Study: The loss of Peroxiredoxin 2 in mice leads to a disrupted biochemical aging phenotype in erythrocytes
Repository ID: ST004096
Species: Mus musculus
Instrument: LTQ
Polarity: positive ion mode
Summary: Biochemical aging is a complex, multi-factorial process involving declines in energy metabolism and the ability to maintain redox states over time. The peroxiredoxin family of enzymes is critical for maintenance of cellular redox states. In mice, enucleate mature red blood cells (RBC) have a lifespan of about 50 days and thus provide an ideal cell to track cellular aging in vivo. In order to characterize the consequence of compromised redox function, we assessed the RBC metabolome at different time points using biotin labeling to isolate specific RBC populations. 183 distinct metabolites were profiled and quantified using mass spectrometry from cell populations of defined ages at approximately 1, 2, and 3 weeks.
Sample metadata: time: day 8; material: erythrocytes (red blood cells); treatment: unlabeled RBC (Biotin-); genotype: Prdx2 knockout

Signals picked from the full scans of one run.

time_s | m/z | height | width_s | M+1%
287 | 824.4 | 2.3e4 | 2 | -
287 | 193.1 | 2.1e4 | 22 | -
287 | 798.0 | 2.0e4 | 2 | -
287 | 822.7 | 1.5e4 | 2 | -
287 | 820.4 | 1.3e4 | 2 | -
288 | 828.8 | 4.6e4 | 2 | -
288 | 833.1 | 4.3e4 | 2 | -
288 | 677.8 | 1.4e4 | 3 | -
288 | 423.2 | 1.0e4 | 3 | -
288 | 368.4 | 8.8e3 | 3 | -
288 | 569.1 | 5.7e4 | 2 | -
288 | 671.1 | 5.3e4 | 2 | -
288 | 843.9 | 5.3e4 | 2 | -
288 | 272.1 | 4.8e4 | 2 | -
288 | 832.7 | 3.6e4 | 2 | -
288 | 660.1 | 3.5e4 | 6 | -
288 | 266.3 | 3.4e4 | 2 | -
288 | 847.0 | 2.0e4 | 2 | -
288 | 357.2 | 1.1e4 | 8 | -
288 | 343.5 | 8.8e3 | 3 | -
288 | 702.3 | 5.4e4 | 4 | 44
288 | 577.5 | 4.7e4 | 3 | -
288 | 668.6 | 4.6e4 | 3 | -
288 | 948.1 | 3.3e4 | 2 | -
288 | 273.2 | 3.0e4 | 3 | -
288 | 857.3 | 2.8e4 | 2 | 52
288 | 342.3 | 2.0e4 | 2 | -
288 | 238.1 | 1.7e4 | 4 | -
288 | 856.2 | 1.6e4 | 3 | -
288 | 370.1 | 1.2e4 | 2 | -
288 | 320.2 | 1.1e4 | 10 | -
289 | 695.0 | 6.1e4 | 2 | -
289 | 894.6 | 5.8e4 | 2 | -
289 | 584.9 | 5.0e4 | 2 | -
289 | 638.9 | 4.4e4 | 1 | -
289 | 425.2 | 9.1e3 | 4 | -
289 | 712.5 | 5.8e4 | 2 | -
289 | 644.4 | 4.0e4 | 2 | -
289 | 450.1 | 2.6e4 | 3 | -
289 | 886.2 | 1.6e4 | 4 | -
289 | 531.2 | 8.7e3 | 2 | -
290 | 893.7 | 4.0e4 | 3 | -
290 | 916.9 | 3.7e4 | 4 | -
290 | 890.5 | 2.4e4 | 2 | -
290 | 597.3 | 2.4e4 | 3 | -
290 | 907.5 | 1.9e4 | 4 | -
290 | 415.4 | 1.2e4 | 3 | -
290 | 406.5 | 7.6e3 | 4 | -
290 | 914.3 | 6.2e4 | 2 | -
290 | 927.6 | 6.0e4 | 2 | -
290 | 938.5 | 4.1e4 | 2 | 58
290 | 543.8 | 3.3e4 | 3 | -
290 | 931.9 | 3.0e4 | 2 | -
290 | 916.1 | 3.0e4 | 2 | -
290 | 910.0 | 2.9e4 | 3 | -
290 | 282.2 | 2.8e4 | 2 | -
290 | 908.4 | 2.3e4 | 6 | -
290 | 531.8 | 2.3e4 | 4 | -
290 | 833.8 | 1.6e4 | 4 | -
290 | 275.5 | 9.4e3 | 3 | -
290 | 747.9 | 4.8e4 | 2 | -
290 | 557.4 | 4.4e4 | 2 | -
290 | 626.6 | 3.6e4 | 2 | -
290 | 900.2 | 3.3e4 | 2 | -
290 | 540.1 | 1.9e4 | 2 | -
291 | 781.5 | 5.7e4 | 2 | 29
291 | 969.3 | 4.9e4 | 2 | -
291 | 657.5 | 4.5e4 | 3 | -
291 | 565.7 | 3.4e4 | 2 | -
291 | 765.4 | 2.5e4 | 2 | -
291 | 538.2 | 2.2e4 | 3 | -
291 | 889.4 | 1.3e4 | 3 | -
291 | 793.2 | 5.0e4 | 2 | 41
291 | 786.2 | 4.9e4 | 2 | -
291 | 651.4 | 4.9e4 | 2 | -
291 | 684.2 | 3.7e4 | 4 | -
291 | 677.9 | 3.0e4 | 2 | -
291 | 971.3 | 3.0e4 | 2 | -
291 | 559.7 | 2.8e4 | 3 | -
291 | 318.2 | 2.1e4 | 2 | -
291 | 981.7 | 2.1e4 | 2 | -
291 | 992.4 | 2.1e4 | 2 | -
291 | 361.4 | 8.7e3 | 5 | -
292 | 690.8 | 5.9e4 | 2 | -
292 | 664.7 | 5.8e4 | 2 | -
292 | 673.0 | 5.8e4 | 2 | -
292 | 686.1 | 5.7e4 | 2 | -
292 | 576.8 | 5.7e4 | 2 | -
292 | 526.1 | 4.9e4 | 1 | -
292 | 591.1 | 4.2e4 | 2 | -
292 | 665.8 | 4.1e4 | 2 | -
292 | 527.2 | 3.5e4 | 2 | -
292 | 572.2 | 3.2e4 | 3 | -
292 | 685.0 | 3.2e4 | 2 | -
292 | 792.2 | 2.8e4 | 3 | -
292 | 812.0 | 2.6e4 | 2 | -
292 | 811.0 | 2.4e4 | 6 | -
292 | 699.4 | 1.8e4 | 3 | -
292 | 368.3 | 1.3e4 | 2 | -
292 | 519.3 | 8.6e3 | 6 | -
